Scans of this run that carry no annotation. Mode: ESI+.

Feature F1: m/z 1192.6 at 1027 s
874.5|100
875.5|38
811.4|19
965.4|13
902.3|9
812.5|8
966.5|7
868.5|6
650.4|5
789.4|4
903.5|3
788.4|3
705.4|3
693.4|2
869.6|2

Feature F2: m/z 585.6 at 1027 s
567.2|100
553.3|18
555.2|16
549.2|16
426.4|16
568.2|14
527.2|14
471.9|13
473.1|12
558.4|10
484.5|10
521.1|9
526.5|9
554.1|8
363.2|8
375.9|6
262.0|6
443.9|6

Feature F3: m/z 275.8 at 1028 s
240.0|100
238.0|44
258.2|34
257.1|29
213.3|19
215.0|17
260.7|14
233.7|14
188.3|13
191.0|9
178.4|9
197.2|9
109.0|9
261.5|9
183.1|8
171.1|8
153.9|8
219.1|7

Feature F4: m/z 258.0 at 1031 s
240.2|100
254.5|64
188.0|62
230.3|47
102.8|31
226.3|29
187.0|23
115.0|22
258.3|21
185.2|20
88.8|18
85.5|18
243.3|17
105.6|13
194.1|13
132.1|12
215.8|10
228.2|9

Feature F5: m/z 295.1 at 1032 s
276.9|100
158.8|35
280.6|12
259.1|5
179.0|3
176.3|2
279.8|2

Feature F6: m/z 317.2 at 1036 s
299.5|100
207.1|100
280.9|80
298.8|68
239.5|56
205.1|55
200.7|41
260.8|39
289.2|38
243.1|37
215.1|37
300.7|35
216.4|33
271.3|32
257.5|30
244.8|30
106.8|29
286.2|23

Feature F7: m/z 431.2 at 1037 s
158.8|100
413.1|60
294.8|16
236.1|8
371.4|5
157.1|5
262.2|4
422.3|4
421.6|3
416.3|3
326.0|3
423.5|2
361.5|2
337.3|2
176.5|2

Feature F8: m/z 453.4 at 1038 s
435.2|100
366.2|48
348.1|11
436.3|8
227.1|7
391.4|5
423.2|3
367.2|2
208.9|2
409.5|2

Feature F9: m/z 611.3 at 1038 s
567.4|100
538.3|36
537.3|27
566.7|26
568.4|25
565.3|23
475.2|22
539.4|15
549.2|13
551.2|7
593.1|6
579.2|6
494.1|3
339.2|3
495.3|3
552.3|2
523.4|2

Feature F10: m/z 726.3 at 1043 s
708.2|100
666.3|93
648.3|52
630.3|4
690.3|3
709.1|2

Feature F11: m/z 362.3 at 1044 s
330.2|100
249.1|20
278.2|19
171.0|18
140.9|17
131.0|14
329.5|12
141.9|11
158.9|10
213.2|8
144.9|8
173.0|8
128.9|8
147.0|7
139.1|7
117.0|7
157.0|7
166.9|7

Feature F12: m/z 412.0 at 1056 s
394.0|100
380.4|35
396.7|13
412.1|10
205.3|10
358.3|10
397.3|10
400.2|6
127.0|6
332.4|4
376.3|3
153.0|3
170.1|3
318.0|3
374.6|3
280.6|3
342.5|3
369.5|3

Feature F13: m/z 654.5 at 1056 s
636.5|100
622.3|84
635.6|68
595.4|42
619.3|27
518.2|26
608.5|26
498.9|26
243.2|25
596.3|23
582.2|22
568.5|21
626.4|20
481.3|19
376.6|18
450.2|18
541.2|18
567.6|18

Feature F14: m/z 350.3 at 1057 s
221.0|100
159.0|100
193.0|91
187.1|69
219.0|35
318.2|31
150.9|30
145.0|25
169.0|15
253.1|14
153.0|13
146.9|12
133.0|11
179.0|11
131.0|10
117.0|10
160.9|8
119.0|8

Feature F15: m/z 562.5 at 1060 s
545.1|100
535.2|80
489.7|58
334.6|51
543.8|51
562.3|51
477.2|50
468.5|47
319.0|36
504.2|35
449.1|30
469.7|28
194.6|28
501.2|27
393.2|27
211.1|26
481.4|24
495.3|24

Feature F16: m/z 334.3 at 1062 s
302.1|100
196.1|18
279.9|12
234.2|10
281.1|9
227.7|7
260.1|6
207.8|4
299.4|3
317.4|3
106.7|3
256.2|3
274.9|3
307.0|3
306.1|2

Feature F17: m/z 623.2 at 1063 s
497.0|100
479.0|29
451.1|14
577.1|7
605.1|6
443.2|3
357.1|3
283.0|2
338.8|2

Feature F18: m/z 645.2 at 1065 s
546.0|100
502.1|18
547.2|17
599.2|6
503.2|3

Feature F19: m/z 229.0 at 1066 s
107.9|100
150.9|76
211.1|72
200.8|27
173.0|26
187.1|23
184.8|14
156.9|14
159.1|14
197.0|12
216.1|8
205.0|7
130.0|7
142.8|5
182.1|5
102.7|5
212.1|5
195.1|4

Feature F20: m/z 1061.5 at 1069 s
673.4|100
1013.5|90
1043.5|74
1031.6|52
904.5|51
770.4|48
1014.6|44
1025.4|39
699.4|33
1044.5|31
708.4|26
905.6|22
674.6|22
1032.6|21
1026.4|18
760.4|17
771.3|16
560.3|14

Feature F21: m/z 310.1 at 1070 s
228.1|100
175.0|88
274.0|24
192.1|12
149.1|5
99.8|4
118.9|4
133.1|4
154.1|3
292.0|2
104.9|2
111.7|2
211.1|2
147.1|2

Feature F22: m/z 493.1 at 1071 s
413.2|100
456.1|47
236.1|33
475.5|28
474.9|21
393.4|18
474.2|14
476.5|13
357.0|11
478.0|11
435.2|10
278.9|10
374.2|10
159.1|9
428.9|8
460.4|8
379.2|8
190.1|8

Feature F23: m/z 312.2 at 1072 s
230.0|100
175.0|95
274.0|25
192.1|12
149.0|7
99.9|4
132.9|4
118.9|4
175.9|4
111.8|4
154.0|3
177.1|3
105.0|2
147.1|2

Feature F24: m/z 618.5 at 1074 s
560.2|100
600.1|52
586.2|52
459.9|47
609.9|44
481.9|43
582.8|40
575.4|39
465.4|36
249.1|26
539.2|25
600.8|24
467.1|23
351.1|23
514.0|21
559.1|21
273.2|20
535.4|20

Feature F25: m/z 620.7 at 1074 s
603.0|100
483.9|82
545.4|77
560.2|65
587.6|57
540.1|47
577.1|46
426.8|42
387.1|39
507.9|36
485.0|29
371.5|27
598.6|27
437.2|27
383.5|26
538.9|26
547.0|26
380.3|25

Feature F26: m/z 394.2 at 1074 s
362.1|100
281.0|33
139.9|18
211.1|15
358.2|13
276.1|13
145.0|11
169.0|10
138.9|10
119.0|10
130.9|9
142.9|8
171.0|8
326.1|8
247.1|8
183.1|7
129.0|7
179.0|7

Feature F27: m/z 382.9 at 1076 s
241.2|100
383.1|37
365.3|32
191.1|32
215.2|31
361.2|29
364.2|26
291.3|22
322.9|16
369.4|15
331.1|12
224.3|12
218.2|11
352.9|11
282.1|11
339.4|10
213.4|10
351.4|10

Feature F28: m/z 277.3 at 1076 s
178.1|100
177.0|60
195.1|56
194.1|28
99.8|27
100.9|14
221.0|9
259.3|8
149.0|7
82.9|6
120.8|6
163.0|6
241.1|5
231.1|4
106.9|4
134.8|4
161.1|4
207.1|4

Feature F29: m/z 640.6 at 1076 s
623.2|100
608.3|51
504.0|29
622.2|26
605.4|19
633.6|17
551.9|17
580.8|16
597.4|16
579.2|15
562.7|14
536.0|12
248.6|12
604.0|12
452.2|11
567.1|10
443.3|9
547.2|9

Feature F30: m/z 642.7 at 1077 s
624.2|100
607.1|63
606.1|17
537.4|17
582.1|17
508.3|15
622.1|15
504.5|14
506.4|13
528.3|12
610.6|12
561.4|11
496.3|10
550.3|9
510.6|8
565.2|8
583.1|7
580.5|6

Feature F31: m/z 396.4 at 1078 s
364.1|100
283.0|38
365.2|30
139.9|22
211.1|19
145.0|18
168.9|17
142.9|15
130.9|14
182.9|13
276.1|13
315.0|11
138.9|11
140.9|11
358.3|10
120.9|9
173.1|9
137.0|8

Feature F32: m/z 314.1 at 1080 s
176.0|100
231.1|82
232.1|76
177.1|62
276.1|42
174.9|31
230.1|30
194.2|27
296.3|11
258.1|10
215.3|7
100.9|6
299.0|6
192.0|5
155.9|5
229.3|5
270.0|5
206.1|4

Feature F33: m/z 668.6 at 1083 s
650.3|100
651.3|82
391.3|41
547.9|29
532.0|29
641.2|23
528.2|23
351.1|22
609.0|22
514.3|21
581.0|20
547.2|20
275.2|19
279.3|18
241.2|18
472.4|16
515.4|16
402.2|15

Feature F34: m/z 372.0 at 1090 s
372.2|100
354.2|71
356.3|67
357.3|45
312.2|33
266.5|19
190.8|17
348.5|14
364.3|14
327.4|11
251.3|10
174.6|10
304.5|10
345.2|10
336.4|10
296.2|9
280.4|8
271.9|8

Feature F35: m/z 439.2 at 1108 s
221.0|100
319.1|38
421.1|11
179.0|2
203.0|2

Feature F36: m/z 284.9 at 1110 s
87.9|100
102.0|22
201.1|15
240.1|14
268.3|11
239.4|10
241.2|7
160.9|7
102.9|6
267.3|6
109.2|5
249.0|5
222.7|5
82.6|5
88.9|5
192.3|4
182.1|4
85.9|4

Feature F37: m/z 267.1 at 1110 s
249.0|100
231.2|16
211.1|12
197.1|9
165.3|8
207.2|7
239.1|7
154.9|6
252.6|6
157.2|6
224.8|5
183.0|5
240.0|4
170.8|4
98.8|4
168.9|3
135.0|3
210.5|3

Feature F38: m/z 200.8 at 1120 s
107.9|100
183.2|58
101.7|36
159.0|33
157.0|31
173.2|27
184.0|26
143.7|24
145.2|21
140.8|21
147.0|21
133.3|20
91.1|18
94.8|16
79.6|16
68.9|15
87.6|13
130.7|10

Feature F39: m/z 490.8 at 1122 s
405.9|100
351.1|81
221.1|56
422.1|47
243.0|37
264.7|32
472.2|30
176.6|24
257.0|22
447.0|17
354.4|17
318.0|17
474.1|15
282.9|14
429.3|13
330.8|13
340.1|11
406.6|10

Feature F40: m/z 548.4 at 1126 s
380.1|100
476.2|39
530.2|34
308.1|17
381.2|10
477.2|9
531.3|7
324.1|4

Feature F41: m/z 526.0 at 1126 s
507.3|100
302.3|78
508.3|53
445.4|51
498.2|50
303.0|45
458.2|43
221.0|40
443.1|40
489.3|39
495.1|37
444.4|33
493.3|29
246.0|27
442.0|24
472.2|24
490.3|24
479.3|23

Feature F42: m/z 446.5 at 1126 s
362.0|100
236.1|52
221.0|52
428.1|38
428.7|31
264.9|13
177.0|11
386.4|9
388.2|9
155.0|9
446.6|9
242.9|8
418.4|7
246.2|7
309.2|7
366.3|6
402.3|6
411.1|6

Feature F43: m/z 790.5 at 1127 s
730.3|100
731.3|34
746.3|21
747.4|8
686.4|7
703.3|5
670.4|4
548.2|4
687.5|2
671.4|2

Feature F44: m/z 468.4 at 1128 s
451.3|100
468.1|85
384.0|75
450.2|67
365.1|56
459.0|32
395.2|31
265.2|31
439.3|31
318.5|27
432.0|25
452.3|25
424.4|23
422.1|22
408.5|21
466.9|20
243.0|20
381.3|18

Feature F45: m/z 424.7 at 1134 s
340.0|100
243.0|39
176.9|21
257.1|17
406.2|17
364.2|16
382.4|16
287.1|14
424.4|14
220.9|12
315.2|11
415.9|11
158.8|10
241.8|10
391.7|10
264.8|10
294.9|10
407.3|10

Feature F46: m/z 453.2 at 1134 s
221.1|100
319.1|50
435.1|27
226.9|3
203.0|2
453.1|2
179.1|2

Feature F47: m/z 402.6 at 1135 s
340.4|100
318.0|67
341.4|26
242.9|26
220.9|23
384.2|22
283.3|17
198.9|17
264.9|16
318.7|13
235.0|12
176.9|12
387.2|10
402.6|8
300.9|8
367.2|8
288.5|7
155.1|7

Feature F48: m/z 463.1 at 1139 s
347.1|100
219.0|18
346.5|13
448.1|7
463.3|6
134.0|5
287.6|4
245.0|4
417.1|4
364.0|3
453.4|3
315.0|3
445.7|3
356.2|3
389.7|3
363.2|3
406.2|2
377.3|2

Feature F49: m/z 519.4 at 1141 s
457.2|100
475.2|47
289.0|35
307.1|22
458.3|22
476.4|16
345.2|11
501.1|8
290.2|8
439.3|8
363.2|7
502.4|5
445.4|3
346.2|3
308.1|2

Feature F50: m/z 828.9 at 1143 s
693.5|100
810.5|14
692.6|13
811.2|11
796.4|9
784.4|8
689.7|7
663.2|7
588.5|6
603.3|6
755.5|5
553.1|5
471.0|4
793.2|4
803.1|4
717.5|4
572.0|4
715.0|3

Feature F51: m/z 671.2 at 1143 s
503.1|100
653.2|63
652.3|63
300.9|58
627.2|46
257.0|44
583.3|39
597.4|33
626.3|32
352.8|26
282.6|22
396.9|22
459.2|20
539.0|19
639.1|19
579.2|18
533.1|16
309.0|15

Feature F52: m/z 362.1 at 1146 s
326.1|100
205.1|39
122.0|10
330.2|9
163.1|9
362.4|8
246.3|7
230.2|6
121.0|4
104.9|4
186.9|4
324.1|3
180.1|3
120.0|3
256.2|3
161.0|3
218.2|2
344.2|2

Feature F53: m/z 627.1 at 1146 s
608.2|100
609.3|65
594.1|62
459.0|60
301.0|57
583.1|47
564.2|39
565.3|37
264.9|35
582.5|30
539.0|27
581.6|26
595.3|24
256.9|24
554.8|22
562.4|18
538.4|17
221.0|16

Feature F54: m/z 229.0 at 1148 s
107.9|100
211.0|71
150.9|52
130.1|32
173.1|20
160.2|19
152.3|15
187.1|15
172.4|14
196.5|13
159.1|12
96.6|12
183.2|10
158.0|9
223.2|9
120.9|9
93.7|9
222.3|9

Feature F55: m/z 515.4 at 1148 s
185.0|100
353.1|55
259.0|54
496.6|32
497.4|21
446.8|15
354.0|11
455.0|10
416.1|10
477.5|9
485.5|7
492.8|7
185.9|6
486.4|5
503.8|5
424.1|3
471.6|3
321.0|3

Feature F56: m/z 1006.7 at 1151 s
988.2|100
969.9|50
971.0|46
974.3|36
989.2|36
874.6|24
870.4|23
531.5|22
825.7|22
743.1|21
941.6|20
844.4|19
750.3|17
712.9|17
924.8|16
777.3|15
754.3|15
742.3|14

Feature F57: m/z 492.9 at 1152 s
424.2|100
425.3|28
460.1|23
426.4|19
456.3|18
278.1|15
465.5|14
402.1|14
475.0|13
461.2|12
477.0|10
493.1|10
474.2|9
371.2|8
370.2|8
464.4|8
228.0|8
427.3|8

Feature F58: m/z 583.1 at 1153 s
415.0|100
300.9|89
256.8|70
538.9|62
495.0|46
564.5|35
177.0|29
448.3|27
221.0|26
327.0|24
565.4|21
212.8|19
371.0|19
282.9|17
308.8|15
451.0|15
264.9|14
353.0|10

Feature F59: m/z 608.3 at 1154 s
590.1|100
572.2|47
549.3|47
528.1|9
548.4|7
550.4|7
531.3|4
591.3|3

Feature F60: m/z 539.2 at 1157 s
371.0|100
300.9|67
256.8|52
495.1|49
451.2|37
176.9|30
282.7|23
220.8|22
264.9|16
212.8|14
520.3|13
309.0|11
326.9|10
479.4|9
521.2|9
353.0|8
300.2|8
511.6|8

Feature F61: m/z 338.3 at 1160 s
256.1|100
203.0|66
321.0|48
302.1|42
220.1|34
177.1|23
303.2|17
254.1|5
108.9|4
282.1|4
338.2|4
147.0|4
135.1|4
120.9|3
194.0|3
113.8|3
111.8|3
122.9|3

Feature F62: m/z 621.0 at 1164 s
544.2|100
543.5|36
561.2|33
557.3|32
603.2|23
545.2|18
529.0|10
562.2|9
559.4|6
589.2|6
584.9|5
575.4|5
602.3|5
577.3|4
534.1|3
515.4|3
516.3|3
498.0|3

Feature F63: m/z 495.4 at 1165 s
327.0|100
301.0|76
256.9|41
451.1|27
176.9|26
407.2|25
212.9|18
283.1|17
300.4|16
220.9|15
239.2|11
168.6|6
175.0|4
309.1|3
477.2|3
265.1|3
459.2|3
238.5|3

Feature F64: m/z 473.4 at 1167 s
473.2|100
455.1|40
325.3|24
220.9|22
456.4|20
259.2|20
444.1|18
409.1|13
305.1|13
437.2|11
454.1|10
415.2|10
353.1|10
337.2|10
345.4|9
429.3|8
458.3|7
218.9|5

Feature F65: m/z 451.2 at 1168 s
283.0|100
300.8|77
257.0|48
176.8|35
132.9|21
363.2|17
407.1|15
212.7|14
265.0|9
220.8|8
239.2|7
256.4|6
437.1|5
451.2|5
195.0|4
442.5|4
168.6|4
408.1|4

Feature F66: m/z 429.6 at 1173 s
414.2|100
411.4|92
415.1|86
236.2|59
412.3|46
340.5|40
400.2|35
385.1|33
177.2|32
317.0|32
402.5|31
326.3|30
386.2|28
398.1|27
394.5|27
372.0|25
398.8|24
271.2|24

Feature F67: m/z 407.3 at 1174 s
239.0|100
132.9|49
300.8|40
256.9|25
177.0|17
212.8|15
221.0|9
407.3|7
318.8|7
363.1|5
389.1|4
150.8|4
194.9|3
375.6|3
390.5|3
168.9|3

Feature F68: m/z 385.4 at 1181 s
385.2|100
371.2|12
367.1|11
324.3|11
370.2|10
284.8|9
352.9|8
349.2|7
356.4|4
357.3|4
309.4|3
272.2|3
377.0|3
331.1|3
359.2|3
368.3|3
228.7|3
339.3|3

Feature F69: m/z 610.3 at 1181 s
592.2|100
591.4|33
532.3|19
560.1|10
578.2|8
531.5|7
566.3|6
593.1|4
516.3|4
564.3|3
577.2|2
559.1|2

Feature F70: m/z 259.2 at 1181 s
175.1|100
241.2|89
201.1|43
171.1|30
159.1|27
185.0|27
118.9|14
145.0|13
177.1|13
215.1|12
217.2|11
108.9|11
203.0|10
189.0|9
132.9|9
173.0|8
84.7|7
160.9|7

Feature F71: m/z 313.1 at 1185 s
204.6|100
263.2|93
281.0|72
148.9|23
295.1|17
224.9|16
238.3|15
257.3|14
268.3|14
121.1|14
313.2|13
124.8|12
167.0|11
90.7|10
197.0|10
285.3|10
304.1|9
96.9|9

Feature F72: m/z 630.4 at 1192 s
501.2|100
519.2|61
568.2|16
586.2|16
457.3|6
439.2|6
511.3|5
547.3|3
612.4|2

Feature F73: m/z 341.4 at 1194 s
341.3|100
248.1|26
266.5|16
323.5|15
311.3|14
296.2|11
275.1|9
207.4|8
324.2|8
214.3|8
125.8|7
308.6|7
161.3|7
297.0|7
191.1|6
226.3|6
157.0|6
245.0|6

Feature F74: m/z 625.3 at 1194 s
607.1|100
538.3|98
581.1|58
565.3|51
521.3|23
537.5|21
566.2|16
539.3|8
608.2|7
593.1|5
582.1|5
564.6|5
597.2|4
547.3|4
522.3|3
503.3|3
592.1|2
477.4|2

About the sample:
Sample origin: Hyalidium penicilliforme
Instrument: LTQ Advantage Max spectrometer
Study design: Cyanobacterial strains identified as Hyalidium penicilliforme were profiled by mass spectrometry, apparently for molecular networking.
Method: LTQ Advantage Max
Title: Cyanobacteria, Hyalidium penicilliforme
MassIVE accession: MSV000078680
